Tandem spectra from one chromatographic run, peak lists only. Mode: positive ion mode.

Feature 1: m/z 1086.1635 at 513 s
221.0844:3%;400.9834:1%;534.9696:2%;608.9903:2%;668.9542:3%;742.9732:5%;757.0259:2%;788.8870:4%;802.9402:5%;831.0460:2%;876.9594:12%;891.0107:7%;965.0286:41%;1053.0999:60%;1069.1305:43%;1086.1589:100%

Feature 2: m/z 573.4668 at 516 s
59.0634:8%;127.1096:3%;155.1409:6%;156.1464:2%;182.1846:3%;328.2490:3%;355.2826:15%;356.2906:20%;383.3141:44%;384.3186:100%;411.3507:7%;412.3498:31%;415.2758:2%;440.3840:2%

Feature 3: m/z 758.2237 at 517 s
147.0654:5%;149.0447:4%;207.0318:5%;221.0840:15%;225.0420:3%;266.9982:3%;281.0506:48%;295.1022:5%;299.0614:14%;326.9655:6%;341.0178:27%;355.0698:25%;359.0284:5%;369.1221:2%;400.9828:2%;415.0361:24%;429.0880:39%;475.0039:3%;503.1065:51%;741.1931:3%;755.7845:3%;758.2176:100%

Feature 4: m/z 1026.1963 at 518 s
221.0836:4%;281.0501:2%;355.0696:1%;400.9853:1%;415.0346:1%;460.9515:1%;475.0027:1%;534.9690:2%;549.0220:1%;594.9373:4%;608.9862:4%;668.9549:2%;683.0044:4%;728.9199:7%;742.9723:10%;816.9919:19%;831.0427:8%;905.0626:43%;919.1115:1%;993.1329:46%;1009.1636:14%;1026.1904:100%

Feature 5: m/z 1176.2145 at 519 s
221.0846:2%;281.0516:1%;668.9605:1%;683.0051:1%;742.9738:2%;788.8828:1%;802.9451:1%;816.9890:2%;831.0405:1%;862.9151:3%;876.9595:3%;891.0165:2%;950.9785:5%;965.0276:8%;1039.0485:10%;1053.0979:11%;1069.1279:4%;1127.1128:10%;1141.1688:12%;1143.1448:3%;1159.1803:11%;1176.2074:100%

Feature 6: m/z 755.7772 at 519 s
365.1325:86%;580.5486:11%;651.9045:48%;695.5530:37%;695.5808:87%;697.5792:100%

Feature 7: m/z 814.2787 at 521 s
69.0455:12%;70.0515:1%;74.0994:16%;527.2813:5%;647.9503:8%;745.5053:4%;814.2792:100%

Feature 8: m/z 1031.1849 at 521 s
221.0837:1%;223.0819:1%;673.9512:1%;731.9325:1%;732.9191:1%;744.9582:1%;745.9761:1%;746.9689:1%;747.9702:2%;820.0010:1%;820.9926:3%;821.9902:5%;835.0438:1%;836.0156:1%;836.0598:2%;908.0522:3%;909.0511:3%;909.0883:1%;910.0626:17%;998.1279:24%;1014.1653:9%;1031.1798:100%

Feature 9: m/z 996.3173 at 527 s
221.0810:1%;223.0635:1%;267.0023:1%;281.0510:3%;297.0819:1%;341.0182:4%;355.0700:15%;371.1015:22%;415.0385:1%;429.0892:8%;445.1188:15%;503.1047:2%;519.1373:4%;593.1513:2%;996.3076:100%

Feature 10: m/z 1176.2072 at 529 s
221.0841:2%;668.9556:2%;742.9743:3%;788.8891:2%;802.9393:3%;831.0462:2%;876.9579:10%;891.0122:6%;950.9774:2%;965.0301:34%;1039.0504:4%;1053.1022:71%;1069.1332:75%;1127.1183:3%;1141.1722:7%;1159.1824:20%;1176.2100:100%

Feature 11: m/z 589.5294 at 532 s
59.0626:29%;74.1005:2%;109.1031:2%;199.1185:1%;199.1314:2%;199.1790:4%;286.1912:2%;413.2569:4%;413.2704:7%;469.1793:1%;470.3537:14%;527.2220:1%;529.0757:4%;529.1698:2%;529.2607:2%;532.1593:1%;572.4285:1%;572.4504:2%;589.5350:100%

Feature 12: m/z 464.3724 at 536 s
74.0979:62%;88.1132:4%;149.0218:14%;165.0337:4%;171.1399:8%;223.0619:13%;259.9609:3%;341.0113:9%;343.0027:9%;362.0176:2%;391.2803:4%;423.3048:2%;429.1000:2%;429.2930:2%;431.0797:10%;431.0992:6%;447.0952:6%;447.1143:19%;447.1818:2%;447.3415:4%;464.3700:100%

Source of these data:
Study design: Human vitreous was collected during surgery from patients with different eye diseases and profiled for amino acids and lipids. The design compares diagnosis groups: epiretinal membrane, proliferative diabetic retinopathy and retinal detachment. No treatments were applied.
Method: positive mode
Material: lipid standards
Run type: standard
Title: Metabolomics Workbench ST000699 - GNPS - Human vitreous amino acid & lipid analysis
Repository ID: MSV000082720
